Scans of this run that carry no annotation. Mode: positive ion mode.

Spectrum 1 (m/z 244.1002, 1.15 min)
110.016	4
120.081	49
121.084	4
131.047	4
132.054	4
143.997	4
146.098	4
155.976	10
158.958	5
164.968	3
166.040	4
166.086	100
167.087	2
172.106	2
173.981	10
175.012	3
177.982	3
183.123	5
188.924	4
227.113	6
241.007	4

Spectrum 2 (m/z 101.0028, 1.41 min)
84.958	6
90.949	3
97.030	13
101.003	100

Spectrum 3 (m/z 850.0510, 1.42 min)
175.102	11
207.931	8
236.956	9
245.931	11
299.700	9
348.975	9
360.931	9
440.684	9
462.839	7
561.636	10
563.965	6
566.950	5
624.921	8
626.756	6
650.816	7
652.054	7
655.910	5
675.973	11
693.998	6
737.817	5
788.015	6
800.173	9
807.815	6
807.907	11
808.004	100
809.010	21
810.006	13
850.064	38

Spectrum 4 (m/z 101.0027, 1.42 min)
88.023	21
101.002	100

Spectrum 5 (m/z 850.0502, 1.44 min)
101.002	5
176.996	8
237.194	8
250.913	9
337.937	7
360.926	5
372.878	6
484.841	7
499.937	7
542.768	5
548.929	6
561.495	7
565.969	5
574.037	5
602.887	7
649.731	9
655.980	11
656.982	6
671.473	7
672.926	8
675.976	7
676.819	5
677.731	11
737.810	8
741.930	5
807.999	100
808.982	14
850.047	49

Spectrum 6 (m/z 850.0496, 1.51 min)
125.033	6
182.963	5
234.964	6
245.929	8
246.927	8
250.914	7
315.029	11
338.926	7
431.939	5
460.988	6
479.275	7
552.010	5
556.671	5
563.967	10
576.861	7
584.973	7
642.481	11
664.905	6
675.995	11
691.997	7
717.967	6
807.999	100
808.960	7
808.992	10
809.960	7
810.026	12
810.061	12
850.045	31

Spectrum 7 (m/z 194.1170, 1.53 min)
84.959	4
85.031	12
102.971	12
116.969	9
125.006	10
135.043	27
151.946	6
157.005	8
161.057	11
170.983	11
175.035	7
176.981	10
194.119	100

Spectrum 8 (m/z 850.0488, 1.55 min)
175.987	6
177.031	8
236.969	8
264.012	7
317.051	6
335.126	8
543.956	9
544.982	15
572.846	7
606.530	6
611.249	8
641.121	9
672.561	9
675.954	6
676.001	21
676.327	9
676.984	6
684.961	7
712.959	6
741.338	8
744.829	7
747.781	6
770.464	8
779.443	6
807.762	11
807.996	100
809.019	25
850.044	33

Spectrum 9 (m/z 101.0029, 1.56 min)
79.021	5
83.049	4
88.022	7
97.029	12
101.003	100

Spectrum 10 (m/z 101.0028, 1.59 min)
78.929	4
79.018	5
84.085	5
88.023	19
95.010	5
97.030	22
101.003	100

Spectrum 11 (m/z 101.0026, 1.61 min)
88.023	14
90.017	8
97.027	21
97.090	3
98.021	8
98.920	5
101.002	100

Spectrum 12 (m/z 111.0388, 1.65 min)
79.023	56
87.006	79
96.009	100
97.028	71
97.988	29
99.011	37
99.026	35
108.018	63

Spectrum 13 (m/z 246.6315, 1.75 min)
113.032	20
116.066	19
127.087	25
136.076	100
136.974	17
137.079	20
142.076	21
151.041	29
152.001	14
159.003	15
170.994	23
180.077	13
186.926	15
187.109	11
188.928	18
189.115	17
214.129	16
220.029	25
224.120	26
227.113	27
229.121	15
245.081	12

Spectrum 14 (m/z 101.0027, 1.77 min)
88.021	12
97.029	24
98.005	7
101.000	100

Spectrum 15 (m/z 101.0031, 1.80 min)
76.990	9
79.015	6
88.024	14
91.025	8
96.007	7
97.030	17
101.002	100

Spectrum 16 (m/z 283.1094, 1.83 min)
96.894	9
118.067	10
120.079	7
123.075	8
143.075	10
144.080	7
146.061	46
153.053	7
154.056	10
158.012	9
159.091	12
177.104	10
183.085	8
188.068	100
204.920	8
205.096	75
206.105	15
217.137	9
231.135	9
233.113	7
233.134	7
234.038	10
235.059	9
235.098	8
244.069	7
268.731	10
272.046	10
277.255	15

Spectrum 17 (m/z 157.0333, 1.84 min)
79.020	100
111.985	3
116.004	10
124.930	5
125.004	4
132.978	5
133.028	5
133.059	3
137.002	6
139.001	4
146.010	10
148.023	6
150.968	4
154.035	5

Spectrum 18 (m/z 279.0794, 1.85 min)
84.960	8
97.096	7
100.022	14
132.010	68
133.016	13
133.056	9
142.014	7
146.027	7
148.074	100
149.026	14
149.080	28
160.077	11
170.974	10
172.024	14
174.076	20
183.064	11
190.029	36
191.031	10
192.049	11
229.110	7
232.083	7
236.948	9
237.079	9
254.947	7
257.148	13
274.830	13
277.184	9
279.082	74

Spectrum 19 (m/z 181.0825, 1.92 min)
81.070	9
84.960	22
98.926	6
98.970	7
100.035	8
101.005	18
102.009	15
102.995	9
113.964	12
115.006	7
123.041	22
129.084	9
131.976	12
151.111	9
152.952	15
154.079	6
156.970	9
158.051	8
158.068	10
158.974	7
159.940	7
159.960	6
160.055	9
162.067	7
162.132	7
170.955	9
171.088	9
181.083	100

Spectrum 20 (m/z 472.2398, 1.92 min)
120.083	11
124.038	12
136.069	13
143.115	29
155.080	18
169.096	10
171.111	20
175.049	12
178.077	12
181.102	18
198.118	12
209.089	36
213.122	11
227.097	15
257.175	10
315.059	10
337.208	10
351.181	11
351.197	14
376.905	11
388.685	12
397.211	12
453.862	13
454.238	34
458.224	12
470.137	15
470.240	13
472.237	100

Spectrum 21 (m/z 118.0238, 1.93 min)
78.051	30
98.974	36
99.945	48
104.996	100
116.021	57

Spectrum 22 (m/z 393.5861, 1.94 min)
81.028	6
91.054	6
97.034	6
119.033	13
129.098	7
132.099	6
136.061	100
137.054	7
178.071	11
179.016	7
184.087	6
197.059	6
197.093	7
200.083	9
207.080	6
227.149	6
232.085	7
243.083	7
255.138	6
290.100	7
296.747	6
314.949	7
336.179	10
348.069	48
352.099	8
362.420	6
377.088	7
388.862	7

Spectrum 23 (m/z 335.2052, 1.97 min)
86.095	22
120.082	10
134.055	12
141.019	10
142.087	14
143.119	100
144.021	9
144.126	10
148.077	55
149.079	12
151.081	9
152.957	14
159.009	18
162.050	38
174.081	13
189.031	53
190.031	22
198.144	10
213.126	10
233.086	9
237.139	12
250.152	16
274.091	9
275.107	9
276.021	17
280.185	11
311.117	10
333.114	20

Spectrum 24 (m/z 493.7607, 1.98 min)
76.022	19
84.048	15
86.094	14
129.102	23
139.001	30
157.009	20
162.020	29
170.137	14
179.050	100
185.047	22
215.050	16
215.139	23
226.125	17
233.058	17
244.036	16
245.057	19
277.157	21
308.097	65
363.084	26
370.709	30
372.701	16
413.239	40
414.252	14
427.229	21
430.197	22
473.100	14
492.130	83
493.764	20

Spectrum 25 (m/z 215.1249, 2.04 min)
111.044	7
132.958	8
136.973	6
149.940	7
159.002	8
162.114	9
174.953	5
186.026	9
193.063	7
205.031	5
215.127	100

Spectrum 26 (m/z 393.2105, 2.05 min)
86.097	15
103.038	12
136.050	21
140.987	13
149.020	15
157.086	14
188.093	13
209.099	12
215.127	12
219.049	15
229.069	12
233.161	19
248.988	12
250.126	12
254.064	16
254.142	14
256.992	12
257.982	12
270.919	19
291.090	14
304.159	13
313.104	21
326.695	18
335.109	15
343.193	12
345.141	15
348.675	14
393.208	100

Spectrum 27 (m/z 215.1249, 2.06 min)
79.021	8
84.960	5
130.988	8
150.969	7
154.931	8
158.063	11
159.102	7
167.013	11
168.071	9
190.967	8
191.130	10
195.027	7
199.783	11
213.060	10
215.122	100

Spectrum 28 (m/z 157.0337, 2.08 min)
79.020	100
106.997	5
111.986	4
115.956	4
125.002	4
129.097	3
134.014	5
134.060	5
137.015	5
138.021	5
146.011	14
148.028	6
150.960	6

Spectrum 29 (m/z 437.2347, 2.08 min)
86.098	15
90.056	12
120.080	15
147.075	30
160.039	12
170.048	14
177.108	13
202.054	12
203.109	11
213.132	13
225.124	12
234.131	11
273.130	12
277.090	15
284.138	17
285.021	12
323.016	17
323.082	11
327.181	12
328.170	15
375.041	13
377.906	12
383.083	12
411.181	14
428.187	11
432.821	14
434.517	12
437.237	100

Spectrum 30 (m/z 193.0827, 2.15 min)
89.059	12
112.085	6
120.081	10
123.965	10
125.097	9
126.059	8
136.949	7
146.061	12
163.029	13
164.984	11
168.960	9
170.957	8
171.049	11
190.031	15
193.083	100

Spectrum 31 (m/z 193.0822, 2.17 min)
74.927	10
105.963	10
114.073	10
116.001	11
117.087	10
119.013	13
134.066	14
135.044	79
136.044	26
142.964	9
152.943	10
161.037	23
169.020	14
173.030	17
175.102	18
176.114	11
177.106	18
181.015	17
188.964	11
191.183	11
193.084	100

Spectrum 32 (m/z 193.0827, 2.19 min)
79.019	21
121.099	10
134.005	16
135.045	38
136.932	9
147.047	15
150.936	11
155.978	13
161.054	16
161.096	15
168.982	13
170.120	24
178.137	9
178.984	8
183.024	12
193.085	100

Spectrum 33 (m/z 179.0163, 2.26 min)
98.973	7
100.972	6
101.003	100
101.949	13
108.045	10
119.012	9
119.047	9
131.029	11
133.010	11
140.953	5
150.951	13
157.014	7
177.053	8
179.014	8

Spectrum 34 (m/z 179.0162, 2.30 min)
79.021	13
91.054	10
101.003	100
102.961	9
103.007	10
145.008	10
152.959	5
154.967	11
171.966	13
174.986	10
179.017	14

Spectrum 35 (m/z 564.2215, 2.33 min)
86.096	10
129.107	10
136.074	11
137.094	8
162.016	13
201.088	13
215.134	9
240.081	6
245.057	8
264.107	11
296.140	6
300.135	7
310.314	8
312.004	6
417.167	13
435.177	18
476.196	6
485.101	6
486.219	7
489.226	8
518.513	6
519.004	9
520.008	7
544.209	9
545.464	7
555.701	7
562.276	9
564.224	100

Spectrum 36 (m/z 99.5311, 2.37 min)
79.020	30
86.003	22
87.003	88
88.024	38
96.008	100
97.024	29

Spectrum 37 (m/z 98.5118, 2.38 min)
81.014	14
86.006	28
87.004	100
95.009	28
96.010	58

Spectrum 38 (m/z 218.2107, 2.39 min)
91.056	14
97.992	5
100.057	9
132.949	5
133.054	6
135.085	8
141.089	8
144.070	8
154.927	6
161.088	13
162.102	6
163.107	4
167.069	7
174.183	4
176.958	4
177.011	17
194.983	9
196.955	11
218.212	100

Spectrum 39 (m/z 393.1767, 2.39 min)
107.051	6
130.047	5
137.016	7
137.045	100
138.053	5
150.056	12
160.037	6
170.087	6
175.087	6
176.986	6
178.996	6
238.066	5
238.160	5
247.084	5
271.090	5
272.105	6
275.025	9
284.928	6
317.011	10
330.022	6
350.124	6
357.167	8
361.151	10
364.109	7
389.861	7
391.040	6
391.235	10
393.173	63

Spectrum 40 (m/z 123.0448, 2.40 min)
79.020	48
88.024	100
91.024	10
97.029	60
100.034	11
102.032	9
109.041	7
111.038	8
123.045	37

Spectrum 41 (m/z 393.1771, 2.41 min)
81.070	11
114.058	9
133.103	16
136.061	7
137.045	19
138.047	9
151.015	7
154.936	7
161.000	7
161.093	8
207.002	9
209.017	9
229.012	7
246.968	8
247.088	8
253.056	8
255.056	10
257.095	7
261.085	10
275.020	7
288.921	7
322.182	9
333.151	10
348.199	7
376.098	7
376.131	7
380.102	9
393.174	100

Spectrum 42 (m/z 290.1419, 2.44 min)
81.069	6
86.004	6
123.078	9
133.040	10
134.000	9
136.109	12
136.977	6
137.095	9
152.946	6
159.010	7
162.968	7
171.085	8
177.080	6
178.122	11
186.149	7
187.043	10
187.151	8
188.108	9
212.118	10
229.081	9
230.116	7
237.175	11
244.129	8
265.087	6
265.131	8
268.939	6
273.115	10
290.143	100

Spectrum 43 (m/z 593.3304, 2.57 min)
84.084	13
86.098	16
157.061	13
160.009	11
162.020	24
174.090	11
196.057	11
202.159	11
233.022	11
271.151	15
324.179	14
343.166	100
344.170	66
346.189	11
436.188	12
440.283	15
463.210	12
468.232	11
471.262	14
500.980	13
508.855	11
540.319	12
547.755	11
554.255	36
585.715	13
590.594	13
591.306	60
593.332	67

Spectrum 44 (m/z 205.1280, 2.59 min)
94.059	12
98.976	6
120.992	9
123.968	6
125.072	6
126.053	7
129.060	10
132.967	8
133.967	9
134.978	12
138.935	10
161.092	15
162.964	13
163.111	36
163.981	6
170.050	9
177.012	8
178.124	9
180.984	45
181.989	8
183.984	9
196.138	5
198.995	10
205.129	100

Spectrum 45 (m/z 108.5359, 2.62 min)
79.021	33
86.010	43
87.055	14
95.011	64
96.006	27
104.015	100

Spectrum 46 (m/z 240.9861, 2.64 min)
85.022	11
102.971	11
114.033	9
118.069	8
134.979	14
138.067	9
160.044	17
162.974	37
163.107	17
163.966	9
165.089	8
165.133	11
169.078	5
169.962	9
170.917	9
172.995	12
174.006	12
175.025	13
180.984	100
181.136	11
181.988	16
183.003	5
198.996	34
200.973	7
207.024	9
209.074	14
218.980	4
223.000	12

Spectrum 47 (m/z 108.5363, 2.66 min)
77.064	22
86.004	32
95.009	100
95.091	24
96.008	47
98.016	31
98.914	15
99.064	24
104.015	72

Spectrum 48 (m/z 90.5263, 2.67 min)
79.018	10
80.516	4
87.756	8
87.806	9
88.024	100

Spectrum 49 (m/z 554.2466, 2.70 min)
86.098	11
110.071	8
120.996	8
129.100	9
134.034	8
148.009	9
152.005	8
159.012	9
199.104	9
217.167	8
249.117	11
285.161	11
311.086	11
327.226	10
420.151	10
459.145	9
482.523	12
483.972	9
484.168	8
500.216	14
510.057	8
528.494	32
531.497	10
536.239	36
537.222	9
538.280	17
540.513	15
554.244	100

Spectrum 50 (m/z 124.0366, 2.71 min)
88.024	30
90.945	5
113.965	9
124.038	100

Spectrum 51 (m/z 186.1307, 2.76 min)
75.024	4
83.088	4
110.969	5
119.978	6
121.065	3
125.084	4
127.087	8
128.094	4
139.113	4
141.848	5
145.106	21
146.961	4
162.908	5
163.113	100
164.034	3
164.057	4
164.113	13
165.004	5
165.026	4
165.115	5
168.960	6
179.050	4
181.084	6
181.124	25
181.946	4
182.099	8
182.129	11
186.133	52

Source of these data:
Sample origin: Mus musculus
Mass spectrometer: Bruker impact HD (Q-TOF)
Study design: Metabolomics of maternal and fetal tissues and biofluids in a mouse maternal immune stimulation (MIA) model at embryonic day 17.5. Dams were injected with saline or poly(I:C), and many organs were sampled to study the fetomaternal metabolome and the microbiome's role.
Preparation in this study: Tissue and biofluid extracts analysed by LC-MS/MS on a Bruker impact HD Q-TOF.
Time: embryonic day 17.5
Project: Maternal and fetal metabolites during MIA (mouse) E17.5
